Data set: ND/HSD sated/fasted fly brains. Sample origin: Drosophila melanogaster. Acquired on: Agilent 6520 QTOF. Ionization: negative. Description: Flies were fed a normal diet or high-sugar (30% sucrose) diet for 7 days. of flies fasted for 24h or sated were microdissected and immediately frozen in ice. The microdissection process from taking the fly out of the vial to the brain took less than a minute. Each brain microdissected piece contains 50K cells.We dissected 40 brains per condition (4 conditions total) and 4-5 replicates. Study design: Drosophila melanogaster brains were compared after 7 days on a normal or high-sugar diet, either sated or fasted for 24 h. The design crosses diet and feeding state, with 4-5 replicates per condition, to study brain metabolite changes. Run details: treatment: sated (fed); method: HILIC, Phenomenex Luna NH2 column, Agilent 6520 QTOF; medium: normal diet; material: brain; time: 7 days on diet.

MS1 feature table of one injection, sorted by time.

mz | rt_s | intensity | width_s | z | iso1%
122.966 | 581 | 7.2e2 | 19 | - | -
983.998 | 582 | 9.1e2 | 50 | - | -
182.014 | 582 | 7.6e2 | 6 | - | -
193.051 | 583 | 9.5e2 | 6 | - | -
278.151 | 583 | 7.3e2 | 18 | - | -
357.078 | 584 | 1.4e3 | 21 | - | -
254.904 | 584 | 8.6e2 | 21 | - | -
204.913 | 585 | 7.3e2 | 10 | - | -
233.045 | 586 | 9.7e2 | 37 | - | -
234.923 | 586 | 8.9e2 | 33 | - | -
121.030 | 586 | 7.1e2 | 22 | - | -
541.133 | 587 | 8.2e2 | 20 | - | -
177.038 | 587 | 7.7e2 | 18 | - | -
357.082 | 588 | 1.3e3 | 16 | - | -
325.018 | 588 | 7.6e2 | 23 | - | -
135.970 | 589 | 8.2e2 | 15 | - | -
254.958 | 590 | 8.7e2 | 49 | - | -
249.026 | 592 | 1.7e3 | 9 | - | -
539.138 | 593 | 1.6e3 | 35 | 1 | 21
210.926 | 593 | 1.4e3 | 17 | - | -
135.045 | 596 | 1.2e3 | 28 | - | -
273.002 | 598 | 1.3e3 | 12 | - | -
163.999 | 599 | 1.9e3 | 21 | - | -
628.176 | 599 | 1.7e3 | 21 | 1 | 24
241.978 | 600 | 1.4e3 | 28 | - | -
247.042 | 601 | 1.9e3 | 22 | - | -
181.965 | 601 | 1.1e3 | 22 | - | -
319.954 | 601 | 9.8e2 | 20 | - | -
79.958 | 601 | 8.5e2 | 11 | - | -
155.945 | 601 | 8.3e2 | 9 | - | -
375.949 | 602 | 1.5e3 | 29 | - | -
297.971 | 602 | 1.5e3 | 18 | - | -
156.946 | 602 | 8.1e2 | 7 | - | -
417.999 | 604 | 1.2e3 | 15 | - | -
233.925 | 604 | 7.5e2 | 9 | - | -
285.099 | 609 | 1.5e3 | 53 | - | -
375.951 | 609 | 1.4e3 | 9 | - | -
335.927 | 609 | 7.6e2 | 28 | - | -
233.922 | 610 | 1.0e3 | 13 | - | -
336.901 | 610 | 8.4e2 | 38 | - | -
254.961 | 611 | 9.4e2 | 12 | - | -
192.900 | 612 | 7.7e2 | 10 | - | -
270.879 | 613 | 1.0e3 | 45 | - | -
177.041 | 614 | 8.2e2 | 9 | - | -
890.969 | 615 | 1.8e3 | 26 | 2 | 73
228.160 | 615 | 1.7e3 | 23 | - | -
310.900 | 615 | 7.2e2 | 17 | - | -
336.897 | 615 | 7.0e2 | 23 | - | -
188.941 | 616 | 7.8e2 | 7 | - | -
877.455 | 617 | 1.5e3 | 24 | 2 | 57
122.968 | 618 | 7.8e2 | 14 | - | -
138.941 | 620 | 9.7e2 | 28 | - | -
152.933 | 620 | 7.6e2 | 5 | - | -
193.054 | 623 | 1.2e3 | 56 | - | -
118.051 | 623 | 1.2e3 | 25 | - | -
876.448 | 623 | 8.2e2 | 18 | - | -
184.057 | 623 | 7.0e2 | 19 | - | -
876.955 | 624 | 2.1e3 | 24 | 1 | 44
778.465 | 624 | 7.7e2 | 27 | - | -
174.082 | 625 | 7.6e2 | 10 | - | -
1034.988 | 625 | 6.9e2 | 55 | - | -
199.170 | 626 | 7.0e2 | 6 | - | -
875.945 | 627 | 7.8e2 | 25 | - | -
176.927 | 628 | 1.1e3 | 67 | - | -
263.032 | 630 | 9.6e2 | 10 | - | -
199.168 | 630 | 7.7e2 | 18 | - | -
131.083 | 630 | 7.4e2 | 27 | - | -
174.954 | 631 | 1.9e3 | 40 | - | -
210.923 | 631 | 1.6e3 | 36 | - | -
155.946 | 631 | 1.5e3 | 43 | - | -
249.031 | 631 | 1.3e3 | 12 | - | -
121.029 | 631 | 1.2e3 | 48 | - | -
325.018 | 631 | 1.0e3 | 23 | - | -
234.923 | 631 | 9.5e2 | 38 | - | -
134.974 | 631 | 8.9e2 | 18 | - | -
183.016 | 632 | 2.1e3 | 21 | - | -
247.043 | 632 | 2.0e3 | 34 | - | -
233.923 | 632 | 1.5e3 | 46 | - | -
128.036 | 632 | 1.5e3 | 19 | - | -
313.112 | 632 | 1.4e3 | 14 | - | -
203.023 | 632 | 1.2e3 | 19 | - | -
319.026 | 632 | 9.6e2 | 18 | - | -
360.234 | 632 | 9.5e2 | 9 | - | -
235.180 | 632 | 9.0e2 | 12 | - | -
263.036 | 632 | 8.9e2 | 19 | - | -
270.884 | 632 | 8.9e2 | 10 | - | -
188.938 | 632 | 8.7e2 | 18 | - | -
156.984 | 632 | 7.4e2 | 7 | - | -
131.080 | 633 | 7.9e2 | 18 | - | -
742.540 | 633 | 6.9e2 | 21 | - | -
360.238 | 636 | 9.6e2 | 32 | - | -
168.044 | 636 | 7.2e2 | 14 | - | -
329.091 | 637 | 7.0e2 | 8 | - | -
258.920 | 638 | 1.2e3 | 100 | - | -
270.880 | 641 | 9.1e2 | 7 | - | -
214.144 | 643 | 1.4e3 | 35 | - | -
138.940 | 644 | 9.3e2 | 17 | - | -
288.908 | 645 | 1.4e3 | 48 | - | -
249.031 | 646 | 1.1e3 | 8 | - | -
665.214 | 647 | 2.0e3 | 48 | 1 | 28
310.900 | 647 | 8.6e2 | 20 | - | -
292.890 | 648 | 1.8e3 | 32 | - | -
192.905 | 648 | 8.5e2 | 8 | - | -
152.933 | 649 | 8.1e2 | 8 | - | -
234.919 | 650 | 1.0e3 | 8 | - | -
192.901 | 651 | 1.0e3 | 15 | - | -
176.046 | 652 | 1.3e3 | 9 | - | -
978.495 | 652 | 7.0e2 | 10 | 2 | 85
132.936 | 653 | 1.1e3 | 47 | - | -
292.893 | 654 | 1.2e3 | 14 | - | -
310.892 | 654 | 7.8e2 | 7 | - | -
742.536 | 655 | 7.9e2 | 20 | - | -
177.038 | 656 | 9.2e2 | 35 | - | -
983.997 | 656 | 8.8e2 | 48 | - | -
174.955 | 657 | 1.5e3 | 18 | - | -
199.169 | 657 | 7.6e2 | 20 | - | -
176.044 | 658 | 1.3e3 | 24 | - | -
254.905 | 658 | 1.1e3 | 13 | - | -
138.943 | 659 | 2.0e3 | 19 | - | -
204.912 | 659 | 1.6e3 | 12 | - | -
244.906 | 659 | 1.0e3 | 11 | - | -
140.939 | 659 | 8.9e2 | 11 | - | -
162.963 | 659 | 7.9e2 | 11 | - | -
176.927 | 660 | 1.8e3 | 18 | - | -
230.923 | 660 | 1.7e3 | 9 | - | -
134.972 | 660 | 1.6e3 | 12 | - | -
310.882 | 660 | 1.2e3 | 7 | - | -
158.949 | 660 | 1.0e3 | 9 | - | -
314.924 | 660 | 8.9e2 | 8 | - | -
350.867 | 661 | 1.3e3 | 10 | - | -
124.962 | 661 | 9.8e2 | 12 | - | -
235.180 | 661 | 7.6e2 | 20 | - | -
98.952 | 662 | 1.9e3 | 19 | - | -
94.980 | 662 | 1.7e3 | 23 | - | -
171.138 | 662 | 1.3e3 | 130 | - | -
216.920 | 662 | 1.0e3 | 10 | - | -
304.859 | 663 | 1.4e3 | 5 | - | -
336.900 | 663 | 1.1e3 | 12 | - | -
199.171 | 663 | 1.0e3 | 11 | - | -
257.045 | 663 | 9.8e2 | 25 | - | -
456.835 | 663 | 9.2e2 | 17 | - | -
233.042 | 663 | 8.2e2 | 10 | - | -
286.895 | 664 | 2.2e3 | 6 | - | -
276.943 | 664 | 1.9e3 | 14 | - | -
288.895 | 664 | 1.1e3 | 7 | - | -
556.792 | 664 | 9.4e2 | 6 | - | -
408.832 | 664 | 8.3e2 | 10 | - | -
310.932 | 665 | 2.1e3 | 9 | - | -
400.868 | 665 | 2.0e3 | 10 | - | -
376.903 | 665 | 9.8e2 | 10 | - | -
512.831 | 665 | 7.4e2 | 7 | - | -
824.723 | 665 | 7.4e2 | 7 | - | -
670.761 | 665 | 7.0e2 | 8 | - | -
354.858 | 666 | 1.7e3 | 13 | - | -
392.853 | 666 | 1.7e3 | 15 | - | -
458.828 | 666 | 1.3e3 | 11 | - | -
180.936 | 666 | 1.2e3 | 11 | - | -
302.951 | 666 | 1.2e3 | 7 | - | -
506.833 | 666 | 8.5e2 | 10 | - | -
564.795 | 666 | 7.8e2 | 9 | - | -
248.896 | 667 | 1.4e3 | 9 | - | -
358.940 | 667 | 1.2e3 | 11 | - | -
516.790 | 667 | 1.1e3 | 8 | - | -
440.943 | 667 | 1.0e3 | 8 | - | -
412.820 | 667 | 9.8e2 | 23 | - | -
534.810 | 667 | 9.0e2 | 10 | - | -
458.901 | 667 | 7.1e2 | 7 | - | -
392.936 | 668 | 2.1e3 | 9 | - | -
358.945 | 668 | 1.6e3 | 9 | - | -
344.851 | 668 | 1.3e3 | 14 | - | -
183.004 | 668 | 1.2e3 | 27 | - | -
368.894 | 668 | 1.2e3 | 8 | - | -
328.899 | 669 | 2.2e3 | 15 | - | -
410.901 | 669 | 1.9e3 | 18 | - | -
258.986 | 669 | 1.9e3 | 10 | - | -
516.950 | 669 | 1.9e3 | 18 | - | -
410.821 | 669 | 1.5e3 | 13 | - | -
306.853 | 669 | 1.2e3 | 20 | - | -
474.939 | 669 | 1.0e3 | 9 | - | -
508.779 | 669 | 9.2e2 | 6 | - | -
330.900 | 669 | 8.5e2 | 8 | - | -
330.986 | 669 | 7.7e2 | 6 | - | -
486.807 | 669 | 7.2e2 | 9 | - | -
522.806 | 669 | 7.0e2 | 8 | - | -
344.937 | 670 | 2.3e3 | 7 | - | -
510.779 | 670 | 8.1e2 | 9 | - | -
510.850 | 670 | 7.0e2 | 10 | - | -
340.986 | 671 | 2.0e3 | 25 | - | -
306.937 | 671 | 1.9e3 | 10 | - | -
386.854 | 671 | 1.5e3 | 27 | - | -
264.923 | 671 | 9.7e2 | 25 | - | -
492.816 | 671 | 8.2e2 | 13 | - | -
492.903 | 672 | 2.1e3 | 21 | - | -
304.855 | 672 | 1.9e3 | 11 | - | -
574.906 | 672 | 1.8e3 | 15 | - | -
450.897 | 672 | 1.3e3 | 14 | - | -
364.811 | 672 | 1.1e3 | 16 | - | -
402.814 | 672 | 1.0e3 | 7 | - | -
552.836 | 672 | 9.3e2 | 12 | - | -
177.981 | 672 | 9.1e2 | 9 | - | -
